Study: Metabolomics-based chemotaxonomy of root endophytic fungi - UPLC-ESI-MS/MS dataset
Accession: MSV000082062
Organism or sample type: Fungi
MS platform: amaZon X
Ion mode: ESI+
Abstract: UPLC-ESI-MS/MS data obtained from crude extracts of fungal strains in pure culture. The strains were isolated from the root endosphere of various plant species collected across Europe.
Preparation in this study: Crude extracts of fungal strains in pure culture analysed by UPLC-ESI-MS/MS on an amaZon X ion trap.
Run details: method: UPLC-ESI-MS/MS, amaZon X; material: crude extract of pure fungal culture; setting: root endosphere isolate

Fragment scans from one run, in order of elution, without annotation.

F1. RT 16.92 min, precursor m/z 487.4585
188.9855	17
203.0610	29
217.0202	24
221.1093	18
243.2211	33
244.0843	21
247.1385	23
264.0894	59
287.0481	17
296.1782	18
301.2120	23
303.0751	28
305.1099	100
315.1327	60
359.1400	22
368.2294	22
399.2032	27
400.2776	23
402.2975	19
411.3034	16
427.2752	64
429.2321	89
429.3901	18
430.3103	18
431.1844	29
439.3525	16
441.0963	31
441.3461	32
444.3621	18
453.2404	20
467.1530	22
468.3693	21
469.2496	42
471.1977	60
485.2423	71
485.4300	46

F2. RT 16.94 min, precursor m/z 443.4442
156.9970	29
185.1788	25
196.2096	19
243.1714	29
259.0586	18
261.0486	100
262.7179	20
273.1036	18
275.0035	28
283.1186	34
308.7934	24
311.2692	82
315.1298	62
317.1459	28
323.2578	19
325.1254	27
328.1756	20
343.1692	32
367.2735	39
382.3027	26
383.2619	27
385.2071	84
386.2839	48
387.2100	25
387.3978	25
397.3017	23
398.1773	24
399.1750	68
400.1964	32
410.7429	19
415.1126	39
424.2998	29
425.3336	32
426.4862	21
427.2166	34
441.2557	67

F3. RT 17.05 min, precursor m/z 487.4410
161.1259	18
185.1084	15
213.8941	13
215.0262	15
217.1372	14
231.1242	14
246.9755	22
261.0799	20
262.8967	14
264.0743	27
265.1988	21
275.1602	15
305.1000	100
311.3673	12
315.1072	29
327.2377	16
329.2475	13
349.1780	19
386.2046	16
399.2083	30
407.3360	13
414.3006	14
415.2723	12
427.3412	22
429.3017	70
430.2310	19
431.1240	14
441.2969	21
443.2154	12
468.1521	13
469.3568	52
470.3260	30
470.6868	20
471.3557	63
472.2406	12
485.3548	47

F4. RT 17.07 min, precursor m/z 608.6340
293.0866	8
333.1067	9
354.1727	11
354.9828	34
379.4116	7
390.3970	7
392.3111	9
399.2095	8
439.2180	12
440.0965	8
461.1617	8
463.3290	14
467.2647	13
470.1780	8
477.2137	12
507.4279	9
535.2742	11
547.3640	13
547.9390	9
548.3055	8
560.3225	8
563.2187	18
564.2108	10
579.2097	9
580.2738	100
581.3030	18
585.0842	12
589.3570	9
592.6549	14
593.1165	9
603.3965	16
603.9282	11
604.5598	14
605.4214	73
606.3300	74
606.5355	18

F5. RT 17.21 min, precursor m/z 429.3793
135.0750	4
146.9773	7
164.1441	4
165.0502	8
166.0956	3
175.1833	8
203.1469	3
204.2095	3
261.0330	14
287.1309	4
290.1784	4
301.0876	7
309.2496	51
310.1270	5
311.2894	100
315.1221	4
324.3218	16
325.9973	4
343.0117	6
351.1781	4
368.2263	5
370.1931	4
371.1498	17
371.3417	7
372.1801	4
372.3521	3
373.2096	5
383.2209	5
385.1925	6
394.2318	4
397.1937	13
401.0699	4
409.2017	7
410.3057	11
411.2261	11
427.3636	8

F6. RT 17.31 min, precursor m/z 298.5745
200.9909	34
203.1469	42
213.0219	35
226.0221	38
234.1142	13
238.0729	3
253.0947	100
279.9278	22
282.3339	48

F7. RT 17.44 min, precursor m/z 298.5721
107.1360	55
112.9291	42
160.9583	15
174.1153	50
252.7405	100
253.1121	19
256.2405	93
268.2402	18
280.1772	14
281.1467	51

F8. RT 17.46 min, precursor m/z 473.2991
163.0116	15
172.0372	23
188.9752	13
264.1941	12
265.2010	20
280.1163	16
305.1369	22
315.0724	17
329.1467	20
330.2365	21
331.6656	12
337.0019	13
361.2667	12
371.1910	16
371.9609	14
373.2357	15
387.1353	13
397.3442	17
412.1462	15
413.2626	33
415.3063	84
416.3339	17
417.1886	15
418.1150	14
423.5173	11
429.3722	17
431.2924	11
435.1564	11
449.8635	13
454.3623	31
455.3214	29
456.3450	12
457.2939	23
462.3297	17
463.7905	14
471.2880	100

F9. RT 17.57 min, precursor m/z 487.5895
149.1113	36
173.1071	33
176.0832	37
177.0873	41
191.0450	21
203.1449	25
229.1111	22
257.1774	20
264.1129	70
277.7409	39
287.0271	31
299.0145	25
303.1069	43
305.0781	90
315.2444	61
338.8905	20
359.1008	25
367.2682	56
371.1651	25
401.1033	36
407.3964	25
427.2884	21
429.2490	100
431.2330	27
440.0814	25
441.0884	37
441.3592	44
443.2241	22
445.1672	22
468.2609	58
469.2111	48
470.2810	39
471.2645	82
472.3076	45
479.4387	21
485.3125	72

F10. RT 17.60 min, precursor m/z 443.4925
143.0855	16
145.1155	20
155.1162	16
167.0219	17
169.0731	17
201.1122	28
226.8999	27
227.2150	19
258.9832	16
261.0632	85
306.7745	85
308.7753	27
311.2736	75
315.1318	18
316.1445	24
325.2124	25
329.0842	20
333.1167	18
345.1913	16
357.0231	23
358.6733	23
370.3098	16
375.0845	25
385.2862	100
387.2242	27
397.2579	22
398.2365	20
399.2329	85
401.2189	25
403.0959	17
423.3578	43
424.3734	28
425.3765	39
426.2017	40
427.2867	37
441.3172	29

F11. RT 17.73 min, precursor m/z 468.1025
135.1083	19
175.1215	17
226.9888	17
239.0802	27
265.2041	71
266.2125	18
283.1218	34
298.2142	20
299.1469	18
327.1858	30
337.1669	33
339.0210	21
340.0735	23
343.1141	42
355.0287	21
377.2405	17
383.3412	17
386.2838	17
386.7965	55
387.1184	28
405.2312	19
411.2578	18
412.2252	27
413.1714	19
420.2022	20
421.0023	36
421.2857	27
426.2268	21
427.1056	28
428.2053	17
445.8775	28
446.2655	24
446.8181	26
450.2510	31
451.3095	100
452.2614	17

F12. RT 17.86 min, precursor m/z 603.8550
247.2035	62
255.1576	21
265.1831	100
349.0759	19
371.1726	18
395.3967	22
412.4594	28
437.1758	21
446.2719	36
457.2685	24
473.0305	29
502.2699	19
511.6662	30
511.8423	19
518.4597	18
529.3955	26
543.2817	44
545.4972	25
561.3571	20
564.0024	24
564.5065	26
565.3020	21
568.9896	25
569.2687	20
581.6443	35
582.9946	28
584.1181	30
584.3998	24
584.9783	20
585.5005	33
585.9564	22
586.4556	21
587.2449	25
587.4834	25
599.1902	38
601.4852	24

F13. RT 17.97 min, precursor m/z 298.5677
125.0849	12
141.0214	16
142.9593	82
163.0835	14
179.9907	18
186.1440	10
207.0844	22
217.7713	12
233.2090	50
235.1767	10
247.2092	25
251.1780	31
253.1312	91
257.2093	40
261.0843	22
263.1783	41
268.9600	52
273.8322	13
275.7914	25
276.8940	52
278.1452	10
279.1443	78
280.1385	100
281.1464	28
283.9272	12
294.0535	28

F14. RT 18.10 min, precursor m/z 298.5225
121.1456	54
153.0472	52
162.8961	14
171.9265	17
179.8038	41
180.1113	13
203.1776	23
208.9605	20
213.1969	42
237.0843	46
238.0515	13
242.0544	57
242.8955	18
245.0211	12
253.0206	10
255.1145	13
257.8679	30
261.0632	45
263.0840	49
268.2093	88
268.8972	30
269.2740	12
273.7037	81
274.7715	13
276.7719	62
277.0913	28
279.0466	47
279.2570	13
279.8013	97
280.0916	100
280.9903	27
287.0452	32

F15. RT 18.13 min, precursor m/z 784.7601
437.1162	31
457.1469	25
490.2405	27
495.5219	31
497.1237	31
502.5320	42
553.3655	41
558.9611	25
560.3693	28
565.3969	25
589.3356	33
615.5212	45
690.6388	100
699.3709	33
700.2736	50
709.5532	35
711.2420	26
715.3973	29
723.4355	33
724.6153	27
725.5479	25
725.7767	35
729.5341	39
741.2628	29
742.3301	47
742.8638	52
746.1884	29
746.6339	38
748.5859	28
757.8978	35
764.3837	71
765.1992	48
766.7126	28
767.2076	41
767.5845	53
782.0082	36

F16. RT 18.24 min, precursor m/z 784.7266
360.0532	33
381.9593	34
399.0063	47
428.2653	69
507.1794	35
512.4595	32
549.3035	39
602.7235	38
645.6467	32
659.4013	53
667.9622	58
684.0536	65
685.3438	42
697.1161	42
701.3291	44
701.7141	36
702.8680	31
717.9594	37
719.7744	54
723.6693	52
724.1885	31
725.7745	39
730.5861	49
736.6646	43
738.5494	60
741.5635	33
742.6696	36
748.0842	31
754.6205	30
756.9653	39
760.3998	31
762.3320	58
763.7042	100
766.0016	41
766.3426	37
782.4781	72

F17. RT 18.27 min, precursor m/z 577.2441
245.9906	13
247.3053	9
265.1293	11
270.1780	15
275.1469	12
322.1161	10
390.2095	11
421.0675	9
456.3004	19
458.8971	11
478.3655	10
479.1586	13
489.2282	19
495.3437	10
496.3354	11
498.1712	20
513.8826	15
515.4598	20
525.0272	9
530.5823	21
534.5180	16
537.2164	9
538.2451	10
542.1785	22
547.4597	16
555.8619	16
557.2458	22
557.5849	10
558.4196	23
558.7177	15
560.1249	13
560.4673	11
567.4253	15
567.9614	20
573.6509	15
575.3570	100

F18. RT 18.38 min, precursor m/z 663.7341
218.0291	2
336.1092	10
337.1091	3
354.1642	4
369.2156	2
449.1947	4
495.2307	11
496.1838	7
543.3735	100
544.3616	30
545.3756	6
549.2465	18
550.2591	4
551.2925	40
551.7335	4
552.2441	12
552.4259	4
583.4141	3
584.0438	2
584.3519	4
586.5000	3
603.2424	3
604.5579	3
607.2334	34
607.5771	7
608.1879	13
617.8458	2
625.5533	4
640.5860	3
641.6396	5
642.0193	2
645.0244	4
647.3735	5
648.3835	4
649.5718	3
658.7719	3

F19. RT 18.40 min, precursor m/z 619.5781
264.9500	2
499.3333	100
500.3764	25
501.3276	6
515.3062	3
521.6080	5
535.6570	3
539.2493	14
556.0424	3
566.2115	4
572.5613	2
573.4217	2
574.1208	5
575.4310	3
588.8448	2
590.0537	4
599.9299	3
603.3726	2
617.0218	2

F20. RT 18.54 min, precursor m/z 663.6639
218.0507	6
257.9725	3
336.1584	9
338.1569	4
354.1490	3
449.0484	4
449.2440	5
465.0542	5
495.2673	10
496.2264	7
499.2720	4
543.3497	100
544.3903	35
545.3490	3
549.2660	21
550.2739	5
551.2552	52
552.2917	28
553.2875	4
564.2086	4
564.6914	4
569.8392	4
583.1820	7
584.2176	3
586.2054	3
589.3082	3
607.3134	55
607.5565	3
608.3567	14
616.4036	4
617.1815	4
618.0267	3
624.6273	4
638.6675	4
641.9030	6
647.3628	8

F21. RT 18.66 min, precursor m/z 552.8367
361.8943	100
362.8389	17
455.2807	9
471.7884	6
472.9227	6
489.5778	7
491.1635	23
491.9297	20
492.2607	11
492.6869	7
493.0318	11
493.4120	14
493.7735	6
494.1829	12
494.5247	7
494.8569	14
495.5255	7
495.9679	6
496.4898	6
496.9880	10
499.1161	9
500.2384	7
505.5146	8
509.6050	7
510.0620	7
513.3696	13
514.2452	8
522.3496	10
522.8243	9
523.1221	6
523.4265	23
523.7028	10
523.9977	11
524.3603	7
534.2321	12
535.3752	10

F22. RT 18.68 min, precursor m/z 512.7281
434.2717	65
452.9753	32
455.2039	31
459.4614	27
475.4204	28
476.2643	34
478.7729	31
485.6772	67
486.8424	27
487.3166	27
488.2272	37
488.6828	44
489.5102	56
490.4021	32
490.7359	38
491.0492	48
491.8694	94
492.4049	43
493.0094	51
493.5827	49
494.2275	33
494.8679	30
495.3889	30
497.3884	52
498.3433	38
500.3491	39
503.5948	30
504.1833	85
504.9397	29
505.6763	33
506.2650	39
506.7135	43
506.9504	29
507.9909	30
508.2339	63
511.2134	100

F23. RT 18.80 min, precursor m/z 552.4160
359.8726	27
361.8524	100
362.8265	12
451.9792	8
473.2141	12
488.8721	10
489.6617	10
490.0809	11
490.7158	9
491.1232	19
491.5381	20
492.1663	33
492.5777	17
492.8821	31
493.5503	9
493.8136	17
494.4458	10
495.1844	7
495.9677	9
497.1545	7
497.7734	9
498.7521	7
501.4191	9
510.8817	8
514.7679	10
515.2507	8
521.5956	8
522.0742	10
522.8563	12
523.1854	21
523.4338	17
523.6222	12
523.9641	13
530.3896	10
534.1993	18
550.8041	15

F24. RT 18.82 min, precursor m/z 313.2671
105.0688	7
107.1225	21
133.0615	9
143.0839	9
157.0594	7
171.0898	12
173.1012	12
175.0990	14
185.1068	7
186.0245	13
187.1563	20
191.0563	11
197.1003	26
203.0456	8
211.1413	30
213.1071	32
214.9947	10
221.0705	12
225.1254	37
227.1271	67
228.1854	36
231.1840	14
235.8346	8
239.1494	9
243.0557	21
251.1329	8
253.1528	25
257.1876	22
267.1941	100
268.2283	9
269.7881	9
277.1309	11
284.7729	23
285.7115	7
295.0911	69
296.2197	31

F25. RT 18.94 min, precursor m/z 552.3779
359.7738	9
361.8560	100
362.8699	15
455.2094	10
473.5667	7
479.1604	11
490.1950	12
490.5770	17
490.8216	12
491.2260	26
491.7318	18
492.1148	14
492.9923	28
493.1755	8
493.3923	7
494.5379	13
495.5850	9
496.9513	9
497.1891	8
498.8712	8
501.2803	7
501.7123	8
505.8395	13
511.9538	8
512.5839	7
521.0116	8
522.6492	7
523.2316	13
523.4451	8
523.8542	23
528.1180	9
528.4388	8
529.0837	12
529.8046	8
534.2516	13
535.2291	17

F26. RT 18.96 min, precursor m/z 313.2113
105.0531	7
145.1311	7
156.0087	10
161.1415	10
168.9907	7
185.0979	13
185.9840	7
187.0685	26
197.0587	10
211.0948	13
212.9942	15
213.1974	8
219.1205	15
221.0698	10
225.0399	17
227.1254	48
228.2211	25
229.0606	15
239.1194	7
250.9578	8
252.8530	7
253.2125	20
256.1609	9
257.0858	17
258.0121	10
266.1170	10
267.1316	100
268.1932	17
271.0608	7
277.3372	7
283.8040	11
285.1592	9
293.7426	8
294.2737	8
295.1659	49
296.3015	27

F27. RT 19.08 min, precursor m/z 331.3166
153.1561	2
211.0982	4
225.2396	4
227.0846	6
228.1834	5
230.1057	4
253.1337	2
257.1716	3
267.1669	16
277.1110	3
285.2453	3
295.1571	8
313.1667	100
314.1103	19
314.2635	3

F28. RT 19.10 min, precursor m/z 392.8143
113.9359	9
133.1154	7
148.9396	49
149.1069	13
150.1178	12
167.8106	8
171.0659	15
199.0998	22
209.1158	7
211.0845	11
238.9311	8
242.2325	16
251.2111	19
252.0218	7
253.0627	15
265.1248	22
267.1954	37
268.1362	100
269.1001	42
279.0339	30
283.1779	6
291.1470	10
323.2177	19
333.1310	7
334.0299	13
334.1915	7
335.3027	8
363.2407	13
369.8121	8
373.3649	8
374.2415	11
375.2702	7
376.2915	7
380.0215	13
384.7097	11
389.3032	7

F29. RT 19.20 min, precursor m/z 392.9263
113.1387	8
149.0234	30
149.9905	4
167.0656	4
169.0846	5
183.0587	5
185.0838	4
187.1156	6
195.1465	7
209.1154	8
214.9594	4
225.1780	6
227.2420	10
237.0841	5
253.0700	13
259.9843	9
260.9882	4
265.1156	8
268.1477	100
269.0276	16
269.2296	22
279.1473	9
283.1708	8
293.0839	5
302.3343	7
323.1481	12
335.2152	10
354.8981	4
360.0566	6
364.2408	5
366.3987	9
371.3030	8
371.9303	6
373.3255	12
373.8344	6
375.2632	13

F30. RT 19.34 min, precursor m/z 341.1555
121.0846	30
142.8965	25
161.2091	25
163.0531	50
164.1676	28
213.1780	98
215.0417	28
217.1465	27
218.1159	16
219.1781	18
225.1154	32
228.2686	27
229.2914	28
231.2118	21
236.0213	19
257.0527	24
265.1701	65
268.9594	35
269.1866	25
277.1645	21
278.0839	21
282.2405	58
293.8657	33
295.7091	28
298.1152	22
303.1807	38
304.3029	25
306.1776	22
307.8656	68
309.1156	29
314.8335	23
315.2097	24
321.1672	17
322.1158	62
324.1728	100
327.2407	18

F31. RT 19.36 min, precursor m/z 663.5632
334.0531	7
336.1090	4
337.0841	5
367.0856	7
430.9908	3
440.2092	4
450.0843	3
459.2092	6
492.7094	5
495.2146	18
496.2903	12
497.0568	6
497.4151	13
535.7339	7
536.1628	5
543.2703	9
543.4564	7
549.1307	4
550.7723	4
551.2494	82
551.4824	6
552.2809	25
552.4124	4
553.1852	5
553.3530	7
564.5899	8
577.0219	4
599.4808	4
607.2899	100
608.4260	34
615.7719	9
624.0538	3
631.3965	3
640.4599	3
647.3201	14
649.7094	5
